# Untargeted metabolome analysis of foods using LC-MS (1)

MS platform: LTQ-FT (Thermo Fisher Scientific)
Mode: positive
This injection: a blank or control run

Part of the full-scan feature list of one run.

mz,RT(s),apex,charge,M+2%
613.776,1440,4.8e3,-,-
690.489,1440,4.8e3,-,-
552.396,1440,3.1e3,-,-
613.768,1442,3.6e3,-,-
789.143,1442,3.0e3,-,-
552.432,1448,3.1e3,-,-
613.790,1452,4.7e3,-,-
789.173,1454,3.5e3,-,-
1381.008,1454,2.8e3,-,-
690.525,1458,4.9e3,-,-
690.505,1464,4.0e3,-,-
789.142,1464,2.9e3,-,-
1380.981,1466,3.0e3,-,-
690.515,1468,5.6e3,-,-
613.796,1468,5.4e3,-,-
552.416,1468,3.6e3,-,-
424.940,1468,3.1e3,-,-
394.586,1468,3.1e3,-,-
613.784,1470,3.7e3,-,-
613.805,1478,4.6e3,-,-
690.547,1488,4.8e3,-,-
613.822,1488,4.8e3,-,-
552.443,1488,3.1e3,-,-
394.602,1488,2.9e3,-,-
424.954,1488,2.6e3,-,-
392.287,1490,3.3e3,-,-
690.562,1496,4.8e3,-,-
613.840,1496,4.7e3,-,-
789.208,1496,3.6e3,-,-
552.459,1496,3.3e3,-,-
394.615,1496,2.8e3,-,-
424.969,1496,2.6e3,-,-
613.831,1500,3.9e3,-,-
552.450,1500,2.7e3,-,-
690.552,1502,5.1e3,-,-
613.791,1506,4.0e3,-,-
613.800,1510,4.6e3,-,-
394.595,1510,2.6e3,-,-
552.426,1512,3.3e3,-,-
424.950,1514,2.7e3,-,-
552.434,1516,4.1e3,-,-
394.599,1516,2.9e3,-,-
690.521,1518,4.5e3,-,-
249.206,1520,2.6e3,-,-
613.832,1522,4.1e3,-,-
690.559,1524,4.3e3,-,-
392.287,1530,3.2e3,-,-
789.206,1532,3.2e3,-,-
789.192,1538,3.5e3,-,-
690.549,1540,4.8e3,-,-
1381.049,1540,2.5e3,-,-
552.431,1542,3.4e3,-,-
613.810,1544,4.7e3,-,-
789.178,1544,3.9e3,-,-
424.948,1544,2.7e3,-,-
690.540,1546,4.8e3,-,-
552.415,1553,3.0e3,-,-
394.587,1553,2.5e3,-,-
424.938,1553,2.5e3,-,-
690.515,1555,4.5e3,-,-
392.287,1557,3.2e3,-,-
613.797,1563,4.3e3,-,-
690.549,1565,4.2e3,-,-
394.595,1567,2.8e3,-,-
424.948,1567,2.7e3,-,-
690.526,1571,5.3e3,-,-
613.807,1573,5.0e3,-,-
392.287,1579,2.5e3,-,-
325.210,1579,2.5e3,-,-
789.181,1581,3.8e3,-,-
424.953,1581,2.9e3,-,-
394.599,1581,2.9e3,-,-
613.798,1589,4.6e3,-,-
789.164,1589,3.4e3,-,-
552.425,1589,3.3e3,-,-
424.943,1589,2.6e3,-,-
552.433,1593,3.1e3,-,-
690.538,1597,5.3e3,-,-
613.814,1597,5.1e3,-,-
552.439,1597,3.3e3,-,-
394.602,1597,2.6e3,-,-
690.548,1599,4.5e3,-,-
613.802,1605,4.5e3,-,-
690.516,1611,4.9e3,-,-
613.794,1611,4.6e3,-,-
789.165,1611,3.6e3,-,-
552.418,1611,2.9e3,-,-
325.210,1617,2.6e3,-,-
424.953,1617,2.5e3,-,-
690.503,1623,4.2e3,-,-
613.784,1623,4.2e3,-,-
552.427,1625,3.0e3,-,-
394.594,1625,2.6e3,-,-
690.545,1628,4.3e3,-,-
613.820,1628,3.9e3,-,-
392.287,1628,3.1e3,-,-
789.210,1635,3.0e3,-,-
424.969,1635,2.6e3,-,-
249.206,1641,2.8e3,-,-
394.603,1641,2.5e3,-,-
